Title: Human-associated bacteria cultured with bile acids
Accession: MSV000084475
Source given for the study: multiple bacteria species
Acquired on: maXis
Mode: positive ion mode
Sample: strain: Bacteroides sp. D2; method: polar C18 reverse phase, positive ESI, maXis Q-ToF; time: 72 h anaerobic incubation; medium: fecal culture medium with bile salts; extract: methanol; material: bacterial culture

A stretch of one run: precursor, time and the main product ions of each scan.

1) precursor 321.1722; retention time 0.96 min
261.124;100.0 175.120;23.3 305.161;18.3 229.995;17.1 200.130;16.5 127.086;15.3 321.175;15.2 262.126;15.0 303.146;13.5 233.129;12.7 152.019;11.2 136.063;10.1 216.101;8.1 255.145;7.8 304.148;7.3 186.021;7.1 86.098;6.7 129.104;5.9 198.026;5.8 312.164;5.5 155.080;5.4 267.142;5.4

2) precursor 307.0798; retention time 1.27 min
152.056;100.0 136.062;56.1 135.030;12.2 97.030;9.9 137.064;9.3 153.061;9.0 195.112;6.0 112.051;5.2 153.039;4.4 287.030;4.3

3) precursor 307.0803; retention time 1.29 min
152.057;100.0 136.061;91.8 135.032;16.8 97.028;16.1 153.059;16.1 186.021;10.0 245.083;7.8 209.060;6.7 213.127;6.4 86.058;5.4 102.055;5.4 195.111;5.4 259.043;5.4 262.108;5.0 275.104;4.9 129.109;4.8 114.060;4.6 264.961;4.3 127.043;4.2 198.092;4.1 166.094;4.0 213.011;4.0

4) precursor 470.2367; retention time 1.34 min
455.238;100.0 147.080;80.8 155.082;59.6 197.102;52.7 152.057;37.3 132.103;34.6 90.052;34.2 187.109;34.2 302.071;31.5 427.241;31.5 428.245;29.6 127.052;26.9 284.098;25.0 368.211;24.6 188.119;24.2 398.206;24.2 142.106;23.8 215.132;23.8 285.155;23.5 302.144;22.7 187.025;22.3 315.166;22.3

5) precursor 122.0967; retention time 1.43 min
105.070;100.0 103.054;84.0 79.054;77.9 77.038;25.9 120.080;20.8 106.072;18.3 105.046;12.9 95.045;12.0 75.013;10.6 91.051;10.2 80.051;9.9 102.050;7.0 78.984;6.5 93.060;6.1 96.998;4.5

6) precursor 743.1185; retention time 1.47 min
622.028;100.0 623.035;11.3 122.095;10.3 105.067;10.0 393.314;5.7 113.059;5.0 393.077;4.8 259.105;4.6 315.035;4.1 266.079;4.0 283.016;4.0 451.049;4.0

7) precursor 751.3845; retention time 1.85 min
751.377;100.0 709.323;18.6 401.447;15.0 648.013;14.3 513.624;13.1 535.089;11.4 586.549;11.4 283.134;11.2 354.169;11.2 203.112;10.8 398.204;10.8 434.980;10.5 402.123;10.3 435.240;10.3 607.105;10.3 382.204;10.1 415.161;10.1 132.064;9.7 521.490;9.5 526.286;9.3 128.073;9.1 591.261;9.1

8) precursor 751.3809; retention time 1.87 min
751.375;100.0 244.166;30.8 711.923;18.5 301.188;14.7 451.189;14.0 226.159;13.6 174.057;12.3 189.087;11.6 277.141;11.6 490.518;11.6 116.068;11.2 603.218;11.2 129.104;11.0 551.114;11.0 136.062;10.8 497.119;10.6 555.201;10.3 283.147;10.1 414.208;10.1 681.088;9.9 263.107;9.7 411.151;9.7

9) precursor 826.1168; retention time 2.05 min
622.027;100.0 188.071;27.5 205.097;19.8 623.029;18.8

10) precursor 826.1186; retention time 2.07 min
622.029;100.0 188.070;35.5 623.033;15.1 205.098;10.7 189.073;5.3

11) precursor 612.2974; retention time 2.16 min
286.142;100.0 456.213;56.4 189.091;43.8 188.071;40.6 287.150;21.2 381.184;19.9 146.068;19.7 226.109;19.4 155.079;18.6 369.909;16.1 357.173;15.9 170.049;14.9 452.208;14.9 233.949;14.6 426.203;14.4 172.088;13.9 425.125;13.6 454.229;13.1 237.170;12.8 254.051;12.8 228.137;12.6 249.062;12.6

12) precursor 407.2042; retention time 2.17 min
188.070;100.0 146.060;35.0 244.118;31.6 245.119;31.2 189.074;21.5 262.135;18.4 164.110;18.3 136.076;15.9 132.083;15.7 159.093;13.8 144.080;13.5 204.959;9.4 326.991;9.4 259.999;9.2 368.010;9.2 97.030;8.9 184.007;8.9 205.100;8.9 215.007;8.9 96.046;8.7 304.835;8.7 218.072;8.5

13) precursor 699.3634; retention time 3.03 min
699.366;100.0 437.201;12.4 650.832;9.9 338.132;8.6 116.072;8.1 697.736;8.1 217.083;8.0 518.394;7.4 170.079;7.2 365.140;7.2 408.222;7.0 409.207;7.0 332.205;6.8 651.341;6.8 339.204;6.7 412.002;6.6 568.679;6.6 617.600;6.6 296.159;5.8 630.989;5.8 354.212;5.7 571.265;5.7

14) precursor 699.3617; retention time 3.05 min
699.358;100.0 116.071;17.8 86.101;11.4 433.654;9.0 579.319;8.4 650.838;8.1 691.234;7.9 581.035;7.5 396.172;7.4 642.585;7.3 349.133;7.2 668.342;7.1 288.126;6.9 85.999;6.5 394.249;6.5 564.288;6.5 431.200;6.4 360.121;6.3 461.274;6.2 129.102;6.1 504.238;6.1 568.331;6.1

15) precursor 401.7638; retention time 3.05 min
251.153;100.0 229.154;72.2 376.201;34.8 364.237;30.8 223.156;26.3 110.073;18.7 183.152;18.0 230.157;15.9 86.096;14.6 377.208;14.1 347.997;13.0 365.237;12.7 279.143;12.5 241.075;12.4 261.135;11.1 166.060;10.4 324.226;10.4 201.125;10.3 234.122;8.4 291.222;8.4 133.971;8.0 348.204;7.7

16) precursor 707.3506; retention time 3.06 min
707.355;100.0 86.097;66.8 658.819;63.3 116.068;55.0 187.107;51.5 644.014;50.3 594.330;49.1 454.232;38.5 685.690;37.9 224.012;34.9 655.798;34.3 231.106;33.1 636.000;33.1 618.333;32.6 648.631;30.8 563.259;30.2 198.020;29.6 213.123;29.6 612.976;29.6 260.131;29.0 406.951;29.0 524.445;29.0

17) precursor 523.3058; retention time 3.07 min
229.155;100.0 230.157;60.3 494.236;46.2 110.072;39.0 251.149;33.6 244.088;28.2 476.231;27.6 449.215;21.5 86.094;20.8 223.150;17.5 328.980;17.5 372.919;17.3 448.240;16.6 233.061;15.9 298.071;15.0 473.212;14.8 477.217;14.8 183.148;14.6 163.073;13.5 366.915;13.5 440.195;13.5 466.250;13.5

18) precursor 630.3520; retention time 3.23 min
229.156;100.0 187.108;28.1 607.311;10.3 230.156;8.6 354.673;8.3 494.233;7.6 347.189;5.5 166.060;5.2 476.297;4.7 412.228;4.1 422.174;4.1 251.147;4.1

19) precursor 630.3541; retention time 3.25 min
229.155;100.0 187.108;17.7 230.159;15.8 215.105;7.1 571.277;7.0 458.187;6.6 344.146;5.8 110.070;4.7

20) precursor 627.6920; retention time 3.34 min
229.155;100.0 187.110;82.0 215.104;29.3 624.036;19.7 608.297;11.5 110.070;11.4 268.182;11.0 231.170;9.9 199.180;9.8 251.146;9.3 230.159;8.8 367.185;8.8 136.075;8.7 565.306;8.6 460.184;7.7 416.036;7.3 306.168;7.2 366.173;7.2 188.115;7.1 461.289;6.7 625.024;6.4 102.054;6.1

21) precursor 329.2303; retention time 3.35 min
329.230;100.0 158.118;10.8 110.033;7.1 137.096;6.4 237.083;5.8 109.102;5.6 213.103;5.6 123.083;5.5 216.023;5.1 244.083;5.0 262.990;4.7 186.119;4.6 205.102;4.5 214.070;4.4 190.902;4.3 225.968;4.3 295.901;4.3 108.077;4.1 158.997;4.1 181.020;4.1 121.100;4.0 201.922;4.0

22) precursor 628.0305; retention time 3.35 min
229.156;100.0 187.109;35.4 230.155;21.1 231.173;13.3 502.773;8.1 338.136;7.5 608.314;7.5 495.221;7.2 572.279;6.4 293.129;6.1 411.700;6.0 479.265;6.0 344.803;5.8 545.263;5.8 292.128;5.7 461.288;5.6 574.378;5.6 376.199;5.4 110.073;5.1 342.237;5.1 398.171;5.1 261.140;5.0

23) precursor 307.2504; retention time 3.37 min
156.077;100.0 108.044;47.9 156.010;19.5 92.048;17.7 218.027;14.8 245.103;12.8 155.070;12.0 141.056;7.4 230.077;6.6 281.139;4.5 255.050;4.4 158.065;4.2 86.100;4.1

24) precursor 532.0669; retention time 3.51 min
182.028;100.0 532.073;17.7 94.065;17.3 530.056;13.0 184.024;11.3 286.082;9.3 183.030;9.1 488.076;8.3 138.039;7.7 309.120;7.2 305.088;6.6 335.239;6.1 349.023;5.9 349.090;5.7 338.070;5.5 436.179;5.2 351.063;5.0 489.085;5.0 143.084;4.9 234.130;4.8 297.059;4.7 352.047;4.7

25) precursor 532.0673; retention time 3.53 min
182.027;100.0 532.061;28.5 138.037;17.2 363.071;13.5 184.028;11.4 368.069;10.4 454.079;9.6 455.112;8.3 349.209;7.9 242.104;7.4 530.042;7.4 141.062;7.2 327.043;7.2 93.057;7.1 325.040;7.1 490.701;7.1 339.085;6.9 241.081;6.8 156.077;6.7 405.823;6.7 419.776;6.7 112.077;6.4

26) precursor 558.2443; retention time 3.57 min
558.250;100.0 154.089;13.6 319.051;12.2 219.035;11.3 318.232;10.9 356.925;10.5 457.125;10.1 86.059;9.6 227.007;9.2 301.167;9.2 508.954;9.0 184.021;8.8 350.382;8.8 277.140;8.6 296.886;8.6 381.770;8.6 187.155;8.4 445.882;8.4 465.125;8.4 364.215;8.2 232.148;8.0 237.939;7.8

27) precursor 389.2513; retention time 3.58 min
389.250;100.0 324.081;19.2 336.255;17.7 180.891;14.6 201.126;14.4 307.879;13.4 189.143;13.1 184.998;11.9 283.059;11.9 284.940;11.9 149.889;11.6 258.079;11.4 83.022;11.1 97.029;11.1 260.962;11.1 244.762;10.6 120.078;10.4 253.096;10.1 266.897;9.9 347.072;9.9 260.043;9.6 315.139;9.6

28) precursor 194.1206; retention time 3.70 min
135.044;100.0 107.048;61.1 154.946;12.8 172.949;12.6 96.994;10.9 174.966;10.5 167.084;10.0 136.048;8.6 119.945;7.5 136.929;7.0 161.871;6.8 91.054;6.5 148.074;6.1 188.978;6.0 192.103;6.0 108.051;5.8 188.926;5.8 98.060;5.6 90.901;4.4 97.039;4.2

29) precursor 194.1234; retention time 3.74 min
135.045;100.0 107.049;59.6 83.950;10.9 134.893;9.3 149.104;8.5 136.089;8.1 140.968;7.8 148.026;7.6 165.903;7.6 188.920;7.6 95.051;7.4 154.965;7.2 124.109;6.9 169.133;6.9 131.976;6.5 136.931;6.3 150.913;6.0 163.016;5.8 170.978;5.8 115.953;5.6 132.968;5.6 163.000;5.6

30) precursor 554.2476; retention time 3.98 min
554.249;100.0 536.238;18.7 518.231;5.4 537.237;5.2 500.211;2.7 337.250;2.3 148.004;1.8 377.049;1.8 499.311;1.7 520.248;1.5 181.120;1.5 116.074;1.4 183.147;1.4 459.099;1.4 416.480;1.3 500.598;1.3 449.535;1.3 396.082;1.3 189.132;1.2 384.165;1.2 193.082;1.2 247.207;1.2
